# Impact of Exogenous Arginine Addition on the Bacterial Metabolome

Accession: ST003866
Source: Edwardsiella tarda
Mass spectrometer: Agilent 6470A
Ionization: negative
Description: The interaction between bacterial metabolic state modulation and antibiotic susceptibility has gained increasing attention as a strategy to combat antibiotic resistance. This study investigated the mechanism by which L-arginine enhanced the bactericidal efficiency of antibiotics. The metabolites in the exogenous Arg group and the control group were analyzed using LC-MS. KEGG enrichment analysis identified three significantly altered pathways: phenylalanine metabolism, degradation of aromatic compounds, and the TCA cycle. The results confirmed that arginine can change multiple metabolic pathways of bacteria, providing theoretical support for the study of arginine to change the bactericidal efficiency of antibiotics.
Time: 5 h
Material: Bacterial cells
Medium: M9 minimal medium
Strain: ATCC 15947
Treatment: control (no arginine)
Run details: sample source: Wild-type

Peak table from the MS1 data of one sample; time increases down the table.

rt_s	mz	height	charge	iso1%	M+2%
549	491.227	1.9e6	-	-	-
549	551.309	1.9e6	-	-	-
549	676.287	1.4e6	-	-	-
549	1340.812	1.1e6	-	-	-
549	126.029	9.6e5	-	-	-
549	158.977	6.7e5	-	-	-
550	117.927	4.6e6	-	-	-
550	180.972	2.5e6	-	-	-
550	640.346	1.9e6	-	-	-
550	421.155	1.9e6	-	-	-
550	520.909	1.7e6	-	-	-
550	939.546	1.6e6	-	-	-
550	599.346	1.5e6	-	-	-
550	588.897	1.1e6	-	-	-
550	456.245	9.0e5	-	-	-
550	1025.586	8.5e5	-	-	-
550	1382.850	8.2e5	-	-	-
550	311.169	6.3e5	-	-	-
550	600.253	4.3e6	-	-	-
550	668.240	2.1e6	-	-	-
550	549.255	1.3e6	-	-	-
550	130.928	1.1e6	-	-	-
550	295.174	8.2e5	-	-	-
550	310.930	5.6e5	-	-	-
551	515.288	2.1e6	-	-	-
551	271.227	9.3e5	-	-	-
551	110.494	3.1e6	-	-	-
551	118.929	5.6e5	-	-	-
552	110.629	7.3e5	-	-	-
552	464.932	1.8e6	-	-	-
553	467.266	2.3e6	-	-	-
553	105.313	1.8e6	-	-	-
553	584.318	1.5e6	-	-	-
553	269.239	3.2e6	-	-	-
553	466.098	1.8e6	-	-	-
554	462.297	4.4e6	-	-	-
554	131.944	3.4e6	-	-	-
554	232.648	1.1e6	-	-	-
554	103.397	5.4e6	-	-	-
554	232.391	3.5e6	-	-	-
554	493.274	2.7e6	-	-	-
554	116.571	2.7e6	-	-	-
554	224.836	2.2e6	-	-	-
554	232.642	1.7e6	-	-	-
554	612.329	1.7e6	-	-	-
554	464.945	1.6e6	-	-	-
554	232.398	1.6e6	-	-	-
554	159.389	1.1e6	-	-	-
554	103.509	1.1e6	-	-	-
554	140.010	1.4e6	-	-	-
554	957.558	1.2e6	-	-	-
555	461.543	2.3e6	-	-	-
555	467.036	2.0e6	-	-	-
555	116.573	1.3e6	-	-	-
555	468.288	5.1e6	-	-	-
555	1397.857	1.7e6	-	-	-
556	463.623	3.0e6	-	-	-
556	930.080	1.4e6	-	-	-
556	566.204	4.3e6	-	-	-
556	267.239	3.7e6	-	-	-
556	550.314	2.0e6	-	-	-
556	116.094	1.5e6	-	-	-
556	562.207	2.4e6	-	-	-
556	466.465	1.9e6	-	-	-
556	894.572	1.1e6	-	-	-
557	951.546	5.5e6	1	48	-
557	110.494	3.4e6	-	-	-
557	469.257	2.8e6	-	-	-
557	668.239	1.6e6	-	-	-
557	1019.534	9.1e5	-	-	-
557	1416.837	8.2e5	-	-	-
557	110.629	8.1e5	-	-	-
557	116.325	1.5e6	-	-	-
557	221.631	7.6e5	-	-	-
558	1351.807	3.6e6	1	70	41
558	422.087	3.0e6	-	-	-
558	134.893	2.3e6	-	-	-
558	253.145	8.5e5	-	-	-
558	534.319	3.6e6	-	-	-
558	908.504	3.5e6	1	40	-
558	224.832	1.8e6	-	-	-
558	1382.850	1.4e6	1	64	-
558	118.925	1.4e6	-	-	-
558	1339.807	1.4e6	1	79	-
558	253.141	1.1e6	-	-	-
558	110.610	8.9e5	-	-	-
558	601.255	8.7e5	-	-	-
558	101.952	7.8e5	-	-	-
559	534.270	1.1e6	-	-	-
559	311.168	7.6e5	-	-	-
559	418.659	4.6e6	-	-	-
559	423.837	4.5e6	-	-	-
559	583.352	3.4e6	1	42	-
559	939.546	1.8e6	-	-	-
559	105.563	1.1e6	-	-	-
559	253.290	1.1e6	-	-	-
559	626.331	9.1e5	-	-	-
559	115.896	8.1e5	-	-	-
560	119.573	3.3e6	-	-	-
560	564.330	2.4e6	-	-	-
560	578.219	2.2e6	-	-	-
560	253.223	2.1e6	-	-	-
560	817.465	2.1e6	-	-	-
560	119.576	1.5e6	-	-	-
560	819.484	1.4e6	-	-	-
560	423.622	1.1e6	-	-	-
560	119.824	9.6e5	-	-	-
560	105.810	9.3e5	-	-	-
560	1370.849	9.0e5	-	-	-
560	253.202	8.1e5	-	-	-
560	114.556	6.2e5	-	-	-
560	113.320	3.6e6	-	-	-
560	851.530	2.4e6	1	52	-
560	109.087	1.9e6	-	-	-
560	897.508	1.7e6	-	-	-
560	462.262	1.4e6	-	-	-
560	113.323	1.4e6	-	-	-
560	465.230	1.4e6	-	-	-
560	848.505	1.2e6	-	-	-
560	1327.806	9.1e5	-	-	-
560	102.931	6.9e5	-	-	-
560	437.229	6.4e5	-	-	-
560	155.034	6.4e5	-	-	-
561	167.010	3.7e6	-	-	-
561	640.346	2.7e6	-	-	-
561	494.288	2.2e6	-	-	-
561	537.254	1.7e6	-	-	-
562	453.311	3.3e6	-	-	-
562	453.299	3.0e6	-	-	-
562	588.253	3.0e6	1	30	-
562	480.272	1.7e6	-	-	-
562	656.240	1.4e6	-	-	-
562	927.547	1.3e6	1	79	-
562	882.571	1.0e6	-	-	-
562	421.799	9.3e5	-	-	-
562	481.276	8.9e5	-	-	-
562	115.897	6.9e5	-	-	-
562	922.519	6.7e5	-	-	-
562	896.506	3.2e6	-	-	-
562	475.291	3.1e6	1	30	-
562	599.346	1.7e6	-	-	-
562	506.214	1.7e6	-	-	-
562	424.843	1.6e6	-	-	-
562	526.313	1.5e6	-	-	-
562	419.658	1.4e6	-	-	-
562	510.283	1.0e6	-	-	-
562	508.302	8.9e5	-	-	-
562	964.492	8.3e5	-	-	-
562	645.450	7.1e5	-	-	-
562	144.991	6.0e5	-	-	-
563	536.299	4.2e6	1	30	-
563	467.299	3.1e6	-	-	-
563	641.350	1.0e6	-	-	-
563	818.468	9.6e5	-	-	-
563	418.871	9.0e5	-	-	-
563	660.468	8.3e5	-	-	-
563	105.812	5.7e5	-	-	-
563	866.466	1.7e6	-	-	-
563	115.942	7.1e5	-	-	-
563	451.266	2.5e6	-	-	-
563	374.290	1.5e6	-	-	-
564	507.292	9.0e5	-	-	-
564	761.174	7.6e5	-	-	-
564	933.449	7.0e5	-	-	-
564	512.788	6.8e5	-	-	-
564	544.268	6.4e5	-	-	-
564	865.462	2.8e6	-	-	-
564	407.219	2.3e6	1	31	-
564	464.457	2.0e6	-	-	-
564	479.194	1.1e6	-	-	-
564	551.194	8.9e5	-	-	-
564	421.327	6.7e5	-	-	-
564	112.970	5.7e5	-	-	-
565	625.198	4.4e6	1	28	-
565	421.174	2.4e6	-	-	-
565	693.186	1.4e6	1	29	-
565	485.766	8.9e5	-	-	-
565	484.953	8.2e5	-	-	-
565	122.306	7.1e5	-	-	-
565	253.290	7.1e5	-	-	-
565	464.107	6.7e5	-	-	-
565	423.399	6.5e5	-	-	-
565	573.174	6.0e5	-	-	-
566	113.988	1.1e6	-	-	-
566	482.958	1.1e6	-	-	-
566	121.028	1.0e6	-	-	-
566	423.819	9.7e5	-	-	-
566	463.207	2.6e6	-	-	-
566	158.977	1.5e6	-	-	-
566	310.930	1.5e6	-	-	-
566	619.181	6.0e5	-	-	-
566	129.018	5.9e5	-	-	-
567	612.330	3.7e6	1	37	-
567	534.284	2.2e6	1	28	-
567	129.974	2.2e6	-	-	-
567	518.913	1.5e6	-	-	-
567	485.264	1.4e6	-	-	-
567	656.884	1.0e6	-	-	-
567	395.232	8.8e5	-	-	-
567	317.950	6.7e5	-	-	-
567	269.248	6.3e5	-	-	-
567	939.499	5.5e5	-	-	-
567	174.955	5.6e6	-	-	-
567	516.916	1.3e6	-	-	-
567	226.965	1.2e6	-	-	-
567	114.003	6.6e5	-	-	-
568	495.307	4.4e6	-	-	-
568	495.063	2.8e6	-	-	-
568	496.297	2.5e6	-	-	-
568	198.931	1.7e6	-	-	-
568	128.958	6.7e5	-	-	-
568	424.849	5.8e5	-	-	-
568	478.095	5.7e5	-	-	-
568	378.918	1.2e6	-	-	-
568	453.200	1.0e6	-	-	-
569	491.996	3.3e6	-	-	-
569	242.943	2.4e6	-	-	-
569	490.294	1.0e6	1	27	-
569	461.303	8.6e5	-	-	-
569	489.277	8.3e5	-	-	-
569	160.975	8.2e5	-	-	-
569	578.346	7.6e5	-	-	-
569	223.028	7.5e5	-	-	-
569	505.279	7.2e5	2	43	-
569	495.469	3.2e6	-	-	-
569	478.312	2.4e6	-	-	-
569	496.066	1.1e6	-	-	-
569	249.963	5.7e5	-	-	-
569	504.873	5.6e5	-	-	-
570	389.209	2.9e6	1	20	-
570	676.287	1.9e6	1	31	-
570	496.233	9.2e5	-	-	-
571	295.188	4.9e6	1	18	-
571	241.217	2.9e6	-	-	-
571	594.304	2.3e6	1	45	-
571	477.224	1.4e6	-	-	-
571	918.521	1.2e6	1	34	-
571	271.228	9.9e5	-	-	-
571	355.248	8.2e5	-	-	-
571	495.218	2.0e6	-	-	-
571	421.066	1.6e6	-	-	-
571	228.204	1.5e6	-	-	-
571	479.260	6.4e5	-	-	-
571	472.910	5.6e5	-	-	-
572	421.263	4.7e6	-	-	-
572	496.329	5.6e5	-	-	-
572	536.252	5.9e5	-	-	-
573	119.573	5.7e6	-	-	-
573	614.268	3.5e6	1	29	-
573	119.576	2.4e6	-	-	-
573	957.597	2.2e6	1	68	-
573	578.219	2.0e6	1	45	-
573	682.257	1.8e6	1	37	-
573	119.824	1.4e6	-	-	-
573	943.581	1.0e6	1	71	-
573	470.912	6.4e5	-	-	-
573	165.040	6.2e5	-	-	-
573	119.827	6.1e5	-	-	-
573	479.316	2.2e6	-	-	-
573	475.181	1.3e6	-	-	-
573	481.438	1.3e6	-	-	-
573	552.875	1.0e6	-	-	-
573	446.905	9.5e5	-	-	-
573	178.962	8.8e5	-	-	-
573	102.955	7.0e5	-	-	-
573	750.244	6.9e5	-	-	-
573	506.868	6.1e5	-	-	-
573	724.873	5.7e5	-	-	-
573	113.007	5.6e5	-	-	-
573	114.989	5.6e5	-	-	-
574	974.575	2.7e6	1	46	19
574	583.287	1.8e6	-	-	-
574	117.924	5.9e5	-	-	-
575	631.247	2.8e6	-	-	-
575	507.271	2.4e6	1	21	-
575	492.308	1.6e6	-	-	-
575	767.224	7.4e5	-	-	-
575	498.586	3.7e6	-	-	-
575	551.258	2.9e6	-	-	-
575	582.284	2.0e6	-	-	-
575	433.235	1.9e6	-	-	-
575	564.293	1.5e6	-	-	-
575	574.274	1.1e6	-	-	-
575	608.299	1.0e6	-	-	-
575	516.272	8.0e5	-	-	-
576	421.250	4.1e6	-	-	-
576	279.232	3.0e6	1	21	-
576	534.284	1.2e6	-	-	-
576	115.922	9.8e5	-	-	-
576	124.069	4.4e6	-	-	-
576	578.309	3.7e6	-	-	-
576	255.232	3.6e6	-	-	-
576	592.325	3.4e6	-	-	-
576	115.954	2.8e6	-	-	-
576	120.818	2.3e6	-	-	-
576	575.308	2.3e6	-	-	-
576	595.198	2.0e6	-	-	-
576	124.072	1.9e6	-	-	-
576	465.262	1.8e6	-	-	-
576	515.239	1.5e6	-	-	-
576	979.553	1.1e6	-	-	-
576	117.935	1.1e6	-	-	-
576	126.572	9.3e5	-	-	-
576	103.504	8.5e5	-	-	-
576	124.319	8.1e5	-	-	-
576	111.813	6.4e5	-	-	-
577	953.514	4.6e6	1	41	-
577	478.256	4.2e6	-	-	-
577	463.247	3.4e6	-	-	-
577	494.289	3.2e6	-	-	-
577	917.517	2.5e6	1	58	-
577	845.496	1.9e6	-	-	-
577	224.843	1.8e6	-	-	-
577	480.273	1.8e6	-	-	-
577	831.481	1.8e6	-	-	-
577	883.512	1.7e6	-	-	-
577	942.547	1.7e6	-	-	-
577	493.256	1.4e6	-	-	-
577	960.559	1.1e6	-	-	-
577	109.067	9.8e5	-	-	-
577	265.147	7.5e5	-	-	-
577	463.280	1.8e6	-	-	-
577	888.536	1.5e6	-	-	-
577	120.821	1.1e6	-	-	-
577	115.943	7.2e5	-	-	-
578	919.533	4.7e6	1	51	-
578	659.466	2.3e6	-	-	-
578	267.264	1.2e6	-	-	-
578	307.194	8.8e5	-	-	-
578	116.071	7.3e5	-	-	-
578	436.199	2.7e6	-	-	-
578	435.584	2.2e6	-	-	-
578	928.532	1.6e6	-	-	-
578	997.558	1.4e6	-	-	-
579	437.760	3.1e6	-	-	-
579	520.227	2.8e6	-	-	-
579	224.838	2.4e6	-	-	-
579	971.538	2.0e6	-	-	-
579	558.283	2.0e6	-	-	-
579	115.916	7.8e5	-	-	-
579	115.896	7.2e5	-	-	-
579	438.991	5.6e6	-	-	-
579	859.503	3.6e6	-	-	-
579	268.544	2.6e6	-	-	-
579	265.932	2.5e6	-	-	-
579	217.878	2.4e6	-	-	-
579	1307.771	1.4e6	1	83	-
579	109.316	1.2e6	-	-	-
580	434.657	4.2e6	-	-	-
580	589.182	1.7e6	-	-	-
580	268.157	1.3e6	-	-	-
580	268.318	1.3e6	-	-	-
580	218.129	1.2e6	-	-	-
580	110.984	1.2e6	-	-	-
580	895.501	4.1e6	-	-	-
580	432.765	3.0e6	-	-	-
580	1029.467	2.1e6	1	57	-
580	119.575	7.7e5	-	-	-
580	109.314	2.6e6	-	-	-
580	449.310	2.5e6	-	-	-
580	860.508	1.5e6	-	-	-
581	1329.752	1.9e6	1	65	-
581	875.524	1.8e6	-	-	-
581	871.983	1.2e6	-	-	-
581	270.241	1.0e6	-	-	-
581	173.925	9.1e5	-	-	-
582	217.884	1.3e6	-	-	-
582	105.311	1.2e6	-	-	-
582	218.134	7.9e5	-	-	-
582	267.246	5.5e6	-	-	-
582	654.363	4.9e6	1	36	-
582	108.939	3.9e6	-	-	-
582	267.254	3.1e6	-	-	-
582	267.264	2.0e6	-	-	-
582	268.244	1.4e6	-	-	-
582	131.946	9.7e5	-	-	-
582	436.310	4.9e6	-	-	-
582	365.246	1.8e6	-	-	-
583	432.566	5.3e6	-	-	-
583	437.963	5.3e6	-	-	-
583	267.206	2.5e6	-	-	-
583	224.833	2.2e6	-	-	-
583	249.222	1.2e6	-	-	-
583	871.044	1.0e6	-	-	-
583	267.149	4.5e6	1	25	-
583	451.267	1.5e6	-	-	-
583	565.210	1.4e6	-	-	-
584	254.220	3.0e6	-	-	-
584	973.786	1.6e6	-	-	-
584	313.238	1.2e6	-	-	-
584	125.812	1.1e6	-	-	-
584	589.183	2.0e6	-	-	-
584	711.460	1.6e6	-	-	-
584	108.820	1.0e6	-	-	-
585	435.138	4.0e6	-	-	-
585	321.204	3.7e6	-	-	-
585	879.475	1.7e6	-	-	-
585	128.958	6.4e5	-	-	-
586	1030.471	1.4e6	-	-	-
586	508.293	1.3e6	-	-	-
